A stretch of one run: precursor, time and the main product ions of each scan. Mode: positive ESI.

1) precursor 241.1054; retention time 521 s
73.0284:30;84.9591:22;96.9982:22;97.0658:34;127.0067:44;131.0297:25;137.0948:30;145.0189:46;150.8675:36;152.0570:28;153.0225:100;175.0117:28;188.9042:33;190.9378:23;204.9788:28;208.9455:36;222.9473:23;241.1038:69

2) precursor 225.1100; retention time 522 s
58.9530:21;84.9594:19;125.0633:16;150.9154:5;160.9384:11;163.0338:29;166.9876:49;172.9352:5;173.9203:40;174.9671:19;178.9081:15;178.9829:8;188.9411:7;192.9332:32;193.0414:29;206.8861:36;206.9493:17;225.1074:100

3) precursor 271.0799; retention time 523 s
89.0596:19;160.9417:17;174.9561:17;179.0355:18;183.0262:8;197.0394:19;200.9887:12;201.8836:19;202.9452:11;206.8829:17;206.9432:13;208.9739:14;220.9279:46;227.1043:31;234.9497:20;249.1168:27;252.9081:13;271.0789:100

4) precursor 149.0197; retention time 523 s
84.9601:46;116.9862:100;121.0086:6;149.0234:13

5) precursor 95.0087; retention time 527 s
56.9643:20;58.9521:4;62.9802:5;74.9999:4;76.9988:5;92.9946:22;95.0091:100

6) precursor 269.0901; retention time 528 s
55.0544:88;74.9318:65;163.0355:37;182.0559:28;190.9434:35;192.9398:53;204.8862:96;204.9775:26;209.0646:85;216.9510:37;218.9373:78;218.9731:29;220.8748:34;222.9179:37;227.0822:35;236.9745:31;250.9089:100;269.0882:98

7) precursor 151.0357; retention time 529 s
58.9521:5;84.9592:16;85.9616:10;86.9558:57;88.9985:44;101.0077:10;102.0141:3;103.0126:100;103.9482:11;104.9562:8;114.9866:3;118.9648:30;119.0114:28;121.0069:15;123.1005:14;132.9022:19;132.9228:16;133.0230:55

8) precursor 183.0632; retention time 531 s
67.0570:15;71.0482:49;100.9563:48;104.9908:13;108.9624:40;117.0324:15;118.9169:90;118.9640:23;120.9558:54;123.0834:40;132.9054:25;132.9779:31;133.0259:95;135.0418:47;136.9325:100;139.0003:40;165.0191:11;183.0613:49

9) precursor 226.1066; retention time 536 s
69.0364:32;83.0835:24;84.9597:27;85.9605:19;108.0759:25;113.0209:100;134.9440:15;147.0188:33;161.9382:37;166.1123:9;179.9884:15;180.1340:39;183.0929:14;189.9277:13;190.0484:15;193.9370:10;195.2024:8;226.1043:42

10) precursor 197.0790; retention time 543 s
56.9657:67;78.9828:39;83.0199:52;84.9604:70;102.9790:14;132.9017:37;133.0239:53;136.9296:41;140.9834:28;144.9617:37;146.9617:100;147.0020:31;147.0235:63;148.9682:34;150.9511:21;150.9982:50;161.0471:18;178.9740:26

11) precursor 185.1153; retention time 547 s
104.9585:12;111.0818:50;111.1180:2;111.1309:3;116.9309:3;120.9521:12;121.0040:43;121.0360:3;122.9683:85;136.9844:100;137.0193:5;139.1140:25;139.1530:3;152.9779:19;166.9985:28;181.0524:14;185.1145:71

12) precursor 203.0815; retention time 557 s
56.9624:25;70.0731:29;84.9568:26;106.9727:20;120.9519:7;122.9688:38;127.0054:26;134.9365:4;136.9801:38;138.9256:18;138.9644:71;138.9990:4;152.9793:100;153.0125:3;166.9931:61;170.9908:35;172.9764:8;172.9991:4

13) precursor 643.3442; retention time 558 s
519.3199:7;603.1657:7;609.1718:7;621.9518:7;626.0925:7;626.8629:7;633.2920:7;633.3477:8;634.6569:8;639.6346:8;640.7567:8;641.1516:14;641.1841:14;641.2246:12;641.3102:9;641.4849:8;641.7626:15;643.3504:100

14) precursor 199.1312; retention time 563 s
84.9595:40;85.0009:2;120.9511:11;134.9445:9;166.9599:24;199.1295:100

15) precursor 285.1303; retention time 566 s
84.9580:20;108.0320:21;110.0618:20;114.0899:16;121.0631:13;130.0456:16;152.0615:34;174.0715:100;175.0784:16;196.0858:76;198.9145:12;218.0988:51;227.1777:16;232.9513:17;253.0744:12;262.1186:21;277.0938:12;285.1329:16

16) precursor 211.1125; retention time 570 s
56.9627:31;64.9800:26;69.0677:52;77.0372:30;84.9576:59;146.9567:47;148.9611:54;159.9104:44;160.9738:44;160.9971:69;161.0162:33;161.9257:45;166.9388:69;167.1011:79;178.9583:100;192.9372:25;192.9910:32;211.1145:84

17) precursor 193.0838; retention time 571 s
68.9952:12;82.9475:11;84.9602:100;114.9590:15;117.0002:37;124.9258:11;128.9690:39;131.0059:65;132.8920:45;134.0721:27;135.8675:13;142.9482:92;143.0001:26;145.0250:25;160.9910:92;161.0163:51;174.9522:40;178.9487:27

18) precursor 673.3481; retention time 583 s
175.0407:5;341.1599:2;421.0073:2;526.5863:4;614.2821:8;628.0517:2;655.6320:8;658.5350:8;661.0300:8;667.9602:8;668.6511:8;669.7495:2;670.4016:16;670.7299:2;670.7708:8;671.1622:2;671.7972:6;673.3531:100

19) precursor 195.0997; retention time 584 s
84.9583:100;89.0005:41;98.9726:8;106.9983:55;107.0552:2;119.0069:17;130.9479:60;147.0238:28;148.9559:44;162.9476:23;163.0194:43;169.9955:8;176.9384:9;177.0556:3;195.1000:34

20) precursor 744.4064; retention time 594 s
108.9598:3;571.0422:6;634.0430:7;642.2829:7;705.6196:7;723.2972:7;736.5154:5;736.7757:7;737.2969:2;737.7193:7;737.7745:9;740.0627:7;740.7335:7;740.8583:5;741.2100:7;741.4496:2;742.3639:7;744.4059:100

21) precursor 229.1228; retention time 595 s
84.0827:18;86.9957:28;150.9434:25;152.8657:28;178.8916:6;178.9739:88;179.0022:12;182.8998:11;211.0010:62;211.0685:4;211.8675:13;229.1211:100

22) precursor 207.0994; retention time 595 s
57.0684:100;83.0354:31;84.9595:85;95.0842:21;98.9448:30;107.0114:39;123.0785:24;124.9905:41;133.9962:27;151.0347:36;156.9573:23;156.9704:32;158.9944:76;162.0496:17;174.9771:53;184.9415:24;188.9436:79;189.0951:50

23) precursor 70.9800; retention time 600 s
50.0005:3;70.9805:100

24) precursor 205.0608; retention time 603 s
81.9498:6;91.0535:20;95.0111:7;105.0149:12;106.9532:5;114.9508:13;124.9675:52;128.9654:12;132.9721:17;138.9788:3;140.9590:13;144.9617:7;154.9761:100;168.9891:27;172.9395:6;176.8907:5;188.9707:36;195.1669:5

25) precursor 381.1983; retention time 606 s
228.9624:1;348.9204:1;359.1768:1;363.0338:1;373.2149:7;379.0674:1;381.1972:100

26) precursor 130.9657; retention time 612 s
84.9596:100;102.9979:5;114.9514:6;130.9658:30

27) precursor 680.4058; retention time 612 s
585.5272:7;627.3506:7;632.2317:7;637.4990:7;665.2622:7;667.1453:7;671.8348:12;676.9453:7;677.0809:7;677.1796:9;677.7332:8;678.4194:8;678.4796:9;678.5580:8;678.5976:16;678.6633:10;678.7296:11;680.4088:100

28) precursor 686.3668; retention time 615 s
81.0350:3;548.7827:5;601.2376:4;630.2733:6;654.6177:6;663.5264:2;668.7988:5;672.9537:5;676.6768:6;682.0027:1;682.0844:5;682.6774:6;682.9211:6;683.0630:7;683.1556:1;683.8639:6;684.6551:6;686.3676:100

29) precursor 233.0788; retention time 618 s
58.0628:45;74.9311:7;91.0544:12;98.9934:8;100.9915:10;123.0457:4;124.9649:34;129.0049:12;138.9545:27;142.9776:15;147.0781:3;171.0661:11;182.9142:13;189.0371:20;200.9651:47;215.0575:80;233.0779:100

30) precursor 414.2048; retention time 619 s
111.0418:16;141.0925:12;146.0957:31;171.0347:14;189.0407:40;217.0944:15;233.0680:27;270.0736:15;277.0946:34;326.1440:15;357.8309:18;364.8202:13;365.1460:16;366.1422:15;370.6729:20;392.1852:100;392.6900:23;414.2026:43

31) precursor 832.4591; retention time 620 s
732.7885:10;795.8183:10;812.3691:9;814.2100:9;814.6320:10;819.7213:9;820.3618:10;824.7807:10;825.0787:10;826.9434:9;827.9880:7;828.2079:10;828.4515:14;828.7562:9;829.7954:9;830.5540:10;830.7823:11;832.4566:100

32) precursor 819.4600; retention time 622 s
551.2869:3;726.6509:3;783.0054:3;790.5430:3;797.2806:3;802.1505:3;806.8321:3;812.6390:3;812.6943:3;814.4714:3;816.4747:4;816.6303:5;817.1656:3;817.5302:3;817.7003:3;817.7273:4;817.9292:6;819.4568:100

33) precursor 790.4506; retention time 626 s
619.3763:7;620.3696:6;693.2338:7;724.2679:6;749.2909:7;752.3140:7;780.5698:7;780.8784:7;781.8230:7;784.7190:7;785.1096:7;786.1666:7;787.1073:8;788.2139:8;788.2916:9;788.7986:7;788.9459:9;790.4461:100

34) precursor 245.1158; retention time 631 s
102.9822:53;105.0674:71;107.0619:16;109.0999:14;113.0271:100;157.0543:58;157.1010:2;180.8844:76;208.9714:9;209.0521:34

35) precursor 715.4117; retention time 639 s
650.5355:5;660.7729:5;665.1592:5;685.4230:5;695.3447:5;701.8802:5;702.3945:5;709.4818:5;710.6865:5;711.9379:5;712.1547:5;712.4462:5;712.5274:6;713.2194:5;713.4009:6;713.5362:6;713.6882:10;715.4101:100

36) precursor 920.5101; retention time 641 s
497.2819:3;551.2578:4;773.1081:2;844.9784:4;845.4872:5;856.6167:6;904.5952:4;905.7993:6;907.0090:5;910.9955:6;913.8419:3;916.2575:2;918.1065:3;918.3643:6;918.5410:6;918.8248:4;918.9770:6;920.5116:100

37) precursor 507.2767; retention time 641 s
55.0524:7;113.0598:5;133.0668:6;187.1132:4;277.1558:5;317.1761:4;321.8148:10;358.7791:8;409.7969:4;414.7071:6;436.2155:4;443.9214:5;458.2282:20;458.7302:12;463.2589:4;466.2098:6;475.0052:4;507.2777:100

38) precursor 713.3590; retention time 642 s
165.0966:4;538.3193:4;548.4664:3;695.8746:4;699.1968:4;703.0048:4;705.3347:8;705.5347:4;706.8229:4;708.6096:4;709.4166:4;709.8042:4;710.6960:4;710.8595:4;711.4153:8;711.6058:10;711.7615:5;713.3580:100

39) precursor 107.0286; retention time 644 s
74.9294:14;77.0172:13;93.0116:3;107.0279:100

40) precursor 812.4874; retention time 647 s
759.2909:6;773.5627:6;773.6272:7;787.3990:6;788.2472:6;800.4142:6;802.4617:7;804.1714:6;804.3258:7;807.3918:6;808.9374:6;809.8195:6;810.1502:11;810.2053:12;810.2627:9;810.7472:6;810.8900:7;812.4872:100

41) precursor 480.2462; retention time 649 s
80.0559:26;89.0569:8;183.9477:13;233.0664:15;259.0875:6;277.0975:21;285.1709:6;370.1686:12;370.6734:15;389.2162:12;392.6854:17;412.8709:7;414.2043:22;414.6980:21;435.1932:8;437.2361:13;457.7417:8;480.2466:100

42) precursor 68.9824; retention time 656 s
68.9789:32;69.0317:100;69.0474:13;69.0760:6

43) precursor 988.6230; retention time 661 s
752.9789:8;831.0713:8;849.1636:8;857.9953:8;929.6366:8;942.8959:8;974.7897:8;977.3036:8;978.4346:8;981.0176:8;984.5312:8;985.0095:8;985.8568:16;986.0837:9;986.8137:8;986.8932:29;987.1082:11;988.6248:100

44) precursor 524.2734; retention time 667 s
89.0598:17;90.0626:3;117.0904:7;117.1075:2;133.0661:14;133.0894:9;199.0920:14;226.0316:1;233.0650:7;277.1046:3;277.2782:2;289.1819:14;344.1913:5;347.1385:6;458.2289:8;502.2478:3;515.2844:17;524.2698:100

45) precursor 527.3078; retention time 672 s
67.0159:23;73.0288:2;73.0641:7;89.0603:100;90.0654:4;131.0702:4;133.0871:54;134.0902:3;144.0778:12;166.0904:13;177.1139:23;188.1047:7;210.1147:3;217.1062:3;221.1371:9;232.1261:3;523.2712:2;527.3018:4

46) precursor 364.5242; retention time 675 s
73.0273:19;87.0455:56;89.0604:86;132.0449:21;177.1115:33;183.0809:85;208.0036:46;221.1374:20;228.9611:19;240.1134:92;262.1263:100;262.1557:12;284.1374:46;315.1666:25;326.7653:20;349.8400:73

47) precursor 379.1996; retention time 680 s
89.0569:2;145.0167:4;166.0884:3;175.0966:2;183.0742:2;189.0441:2;196.0867:2;233.0719:2;233.0909:2;240.1125:4;259.9434:2;264.1249:2;277.0963:3;306.1505:4;328.1628:4;359.1877:2;364.8575:7;379.1995:100

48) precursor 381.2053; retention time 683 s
199.0946:1;317.1842:2;343.2557:2;348.9589:2;350.1130:1;359.8600:3;381.2041:100

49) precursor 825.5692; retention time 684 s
745.7790:8;786.2789:8;788.9506:8;804.5350:8;806.1521:9;818.0546:8;819.4959:8;821.2795:8;821.7322:8;822.3829:8;822.4399:10;822.5595:8;823.0824:11;823.2875:8;823.3279:12;823.4560:17;823.6069:16;825.5681:100

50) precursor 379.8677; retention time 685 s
67.0159:28;73.0274:17;89.0603:23;90.0650:15;124.0796:16;133.0855:18;166.0894:31;174.0758:18;189.0423:26;219.0833:15;233.0728:25;240.1138:25;262.1288:30;271.1293:23;321.1260:25;364.8565:26;365.1523:16;379.8679:100

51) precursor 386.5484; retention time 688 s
64.0060:11;89.0597:100;108.0323:8;131.0622:60;133.0839:20;152.0582:17;153.0544:9;174.0744:22;175.0841:11;177.1101:7;196.0934:13;218.0944:13;234.0724:8;262.1190:8;277.0941:12;322.1223:9;347.1305:8;381.6982:13

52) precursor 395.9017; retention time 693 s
89.0573:2;102.0671:1;124.0813:1;222.1465:1;232.1325:1;263.1357:1;276.1592:1;301.8412:3;331.1897:1;381.2321:1;395.9029:100

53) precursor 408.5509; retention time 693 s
60.0824:16;89.0607:100;133.0856:35;162.0433:10;168.1030:18;189.0418:15;197.0855:25;198.0862:30;205.0908:15;233.0735:15;263.1075:10;277.0945:16;321.1242:18;350.1878:20;366.1562:10;366.8565:27;393.8770:49;394.1993:21

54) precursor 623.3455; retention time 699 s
55.0527:1;83.0485:1;133.0858:1;278.1121:1;284.1412:1;355.2064:1;593.3441:1;615.3483:1;616.0977:1;617.0455:1;621.2629:1;623.3442:100

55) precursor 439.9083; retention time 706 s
73.0686:2;175.0571:1;177.0794:1;198.0988:1;210.1118:1;231.1174:1;289.1088:1;433.8991:2;436.9207:1;439.9078:100

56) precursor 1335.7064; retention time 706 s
371.7783:1;690.5674:3;1142.5120:1;1289.4897:6;1289.6155:1;1289.6886:6;1310.0839:1;1310.5352:1;1313.7971:1;1326.7164:1;1329.5505:6;1329.6692:1;1330.8695:1;1331.8967:1;1332.5570:3;1333.8141:1;1334.0610:6;1335.7045:100

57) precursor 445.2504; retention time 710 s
64.0071:10;73.0656:7;80.0571:12;87.0433:7;89.0602:100;131.0426:12;131.0593:85;133.0849:33;134.0911:8;152.0616:23;174.0748:16;177.1126:10;196.0868:23;262.1231:8;306.1530:14;350.6833:7;380.1866:7;402.1950:6

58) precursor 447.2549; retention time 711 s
133.0836:1;177.1107:1;178.1151:1;188.1058:1;232.1336:1;243.1175:1;254.1400:1;263.8035:1;265.2777:1;280.8420:1;309.8354:1;353.2020:1;367.8689:2;440.9313:1;447.2551:100

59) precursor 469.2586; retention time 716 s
73.0667:2;89.0572:1;111.0432:4;221.1081:2;275.1335:1;287.1840:1;368.3348:1;432.2542:1;449.7785:1;453.2347:1;463.2496:3;463.6848:1;467.3219:1;469.2594:100

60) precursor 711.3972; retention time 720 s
89.0588:1;284.1452:1;350.1794:1;563.3110:1;631.7275:2;651.8794:2;681.3994:2;693.7410:2;693.9760:2;696.0397:2;702.7090:2;711.3975:100

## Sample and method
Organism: Mus musculus
Mass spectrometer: 6545 Q-TOF LC/MS
Study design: Bronchoalveolar lavage fluid from mice with or without induced acute respiratory distress syndrome (ARDS) was profiled by untargeted metabolomics. ARDS mice were treated with engineered extracellular vesicles carrying IL10 or IL4, compared with LPS-only and sham groups and healthy controls.
Health: ARDS model
Extract: chloroform-methanol-water (1:3:1)
Material: bronchoalveolar lavage fluid
Latitude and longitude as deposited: 40.00 N, 83.02 W
Treatment: LPS-induced ARDS, no EV
Dataset: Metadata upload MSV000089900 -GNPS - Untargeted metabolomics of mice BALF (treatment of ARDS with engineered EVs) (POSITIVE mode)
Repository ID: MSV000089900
